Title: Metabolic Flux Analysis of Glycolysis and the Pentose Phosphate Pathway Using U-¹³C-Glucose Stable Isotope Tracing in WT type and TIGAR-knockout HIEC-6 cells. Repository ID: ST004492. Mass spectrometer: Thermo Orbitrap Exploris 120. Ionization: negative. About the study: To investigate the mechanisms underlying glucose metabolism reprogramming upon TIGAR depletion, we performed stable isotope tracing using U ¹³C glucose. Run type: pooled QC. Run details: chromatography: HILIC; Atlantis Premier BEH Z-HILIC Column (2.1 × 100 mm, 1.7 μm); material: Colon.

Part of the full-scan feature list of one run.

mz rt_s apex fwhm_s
169.087 26 2.5e5 2
283.137 26 2.1e5 1
269.212 26 1.6e6 4
136.017 26 3.0e5 1
168.989 26 1.4e6 21
223.170 26 8.4e5 4
281.173 26 4.3e5 2
207.139 26 3.9e5 4
255.197 26 3.1e5 3
708.446 26 2.3e5 4
235.170 26 3.4e5 3
224.056 26 1.9e5 2
183.139 27 5.6e5 1
168.030 27 1.9e5 1
285.134 27 1.8e5 5
263.165 27 1.8e5 3
267.158 27 3.6e5 2
311.223 27 3.0e5 5
233.155 27 2.6e5 4
314.216 27 2.3e5 3
271.228 27 1.6e6 4
142.925 27 2.6e5 10
761.582 27 6.4e5 4
759.566 27 5.7e5 5
369.056 27 4.1e5 2
241.181 27 3.4e5 3
277.145 28 8.8e5 2
630.341 28 5.9e5 5
84.991 28 4.7e5 1
582.342 28 2.1e5 7
230.997 28 1.3e6 1
146.966 28 3.4e5 7
608.357 28 2.4e5 5
353.049 28 1.6e6 2
251.165 28 9.9e5 2
253.142 28 3.2e5 1
762.585 28 3.1e5 4
241.073 28 5.9e5 2
201.023 28 4.0e5 2
733.550 28 3.6e5 5
273.127 29 1.0e6 5
236.096 29 1.9e5 2
162.982 29 8.9e5 1
313.239 29 2.7e5 5
556.305 29 2.3e5 5
236.105 29 1.2e6 2
141.017 29 1.1e6 1
169.123 29 5.7e5 1
555.292 29 4.8e5 5
227.165 29 4.1e5 4
309.170 29 3.1e5 4
158.127 30 1.2e6 1
194.906 30 8.7e5 6
221.155 30 7.3e5 3
211.056 30 5.8e5 2
205.123 30 2.2e5 2
295.134 30 2.2e5 3
109.030 30 1.9e5 1
225.008 30 3.5e5 2
472.219 30 2.9e5 4
195.139 30 7.5e5 3
98.949 30 4.4e5 2
243.197 30 2.0e5 4
283.191 30 1.8e5 5
554.289 30 1.4e6 5
239.126 30 1.0e6 2
99.009 30 2.8e5 3
315.254 30 2.4e5 4
414.213 31 1.4e6 3
834.529 31 3.0e5 5
213.150 31 9.0e5 4
506.289 31 6.2e5 5
172.040 31 3.5e5 1
628.199 31 2.7e5 5
610.276 31 2.3e5 5
269.139 31 8.8e5 2
583.360 31 3.1e5 4
107.050 31 2.1e5 1
72.993 31 1.9e5 3
141.017 32 1.0e6 4
884.538 32 4.9e5 5
181.123 32 4.9e5 4
191.108 32 4.0e5 2
285.207 32 2.1e5 4
270.208 32 4.8e5 2
289.166 32 3.9e5 2
273.134 32 3.5e5 2
226.018 32 3.5e5 1
203.002 32 2.9e5 1
558.334 32 2.7e5 4
225.111 32 2.5e5 2
482.295 32 2.2e5 4
526.258 33 1.2e6 5
136.892 33 8.5e5 13
885.550 33 8.1e5 5
509.288 33 5.8e5 3
225.150 33 5.4e5 3
565.362 33 4.4e5 4
664.381 33 2.9e5 4
585.352 33 2.3e5 4
662.365 33 2.1e5 4
329.233 33 1.5e6 2
297.134 33 1.3e6 2
555.273 33 1.3e6 3
883.534 33 9.1e5 5
626.346 33 9.0e5 4
508.341 33 8.2e5 3
628.362 33 7.3e5 4
201.113 33 6.5e5 1
480.273 33 5.6e5 4
201.150 33 3.7e5 2
563.347 33 3.5e5 3
608.393 33 2.5e5 4
529.258 33 2.1e5 2
566.383 33 2.0e5 2
129.056 33 2.0e5 3
583.336 33 1.9e5 4
596.393 33 1.9e5 4
517.255 33 1.8e5 3
602.346 33 1.3e6 3
185.118 33 9.7e5 1
568.362 33 8.2e5 3
155.108 33 8.2e5 2
506.325 33 7.8e5 3
537.331 33 7.5e5 2
578.347 33 6.2e5 2
604.363 33 5.3e5 4
566.346 33 5.0e5 2
530.301 33 4.0e5 2
215.165 33 4.0e5 1
256.192 33 3.6e5 1
125.097 33 3.3e5 1
243.160 33 3.2e5 2
557.320 33 3.1e5 3
538.351 33 3.0e5 4
287.223 33 2.9e5 2
167.108 33 2.5e5 2
600.331 33 2.5e5 3
612.261 33 2.1e5 3
353.070 33 2.0e5 1
557.289 33 1.9e5 4
187.134 33 1.6e6 1
526.294 33 1.5e6 2
436.283 33 1.3e6 2
401.088 33 9.3e5 2
464.315 33 8.7e5 2
211.134 33 7.3e5 2
462.299 33 7.1e5 2
526.314 33 6.2e5 2
540.331 33 5.5e5 2
514.325 33 5.0e5 1
94.030 33 4.6e5 1
197.118 33 4.4e5 2
365.118 33 4.2e5 1
636.349 33 4.1e5 3
241.145 33 3.9e5 2
141.092 33 3.3e5 1
540.367 33 3.3e5 2
267.160 33 3.1e5 1
335.148 33 2.9e5 1
257.176 33 2.7e5 1
255.160 33 2.7e5 2
345.228 33 2.6e5 1
409.236 33 2.3e5 3
435.252 33 2.2e5 3
237.150 33 2.2e5 1
450.299 33 2.0e5 1
223.134 33 2.0e5 5
357.222 33 1.9e5 1
327.218 33 1.9e5 2
487.306 33 1.8e5 1
165.092 33 1.8e5 1
600.204 33 1.7e5 1
133.066 33 1.7e5 1
498.263 34 1.1e6 2
193.090 34 1.1e6 1
172.991 34 1.1e6 1
452.278 34 9.8e5 2
173.118 34 7.2e5 2
277.018 34 5.6e5 1
129.092 34 4.9e5 2
229.145 34 4.6e5 1
205.051 34 3.6e5 1
165.056 34 3.6e5 1
221.082 34 3.5e5 1
149.061 34 3.5e5 1
270.117 34 3.5e5 1
502.294 34 3.0e5 2
349.106 34 3.0e5 1
450.263 34 3.0e5 2
391.285 34 3.0e5 1
483.170 34 2.9e5 1
295.155 34 2.6e5 2
227.129 34 2.5e5 2
225.161 34 2.4e5 1
476.278 34 2.3e5 2
287.140 34 2.3e5 1
100.934 34 2.3e5 3
664.419 34 2.3e5 2
183.103 34 2.2e5 2
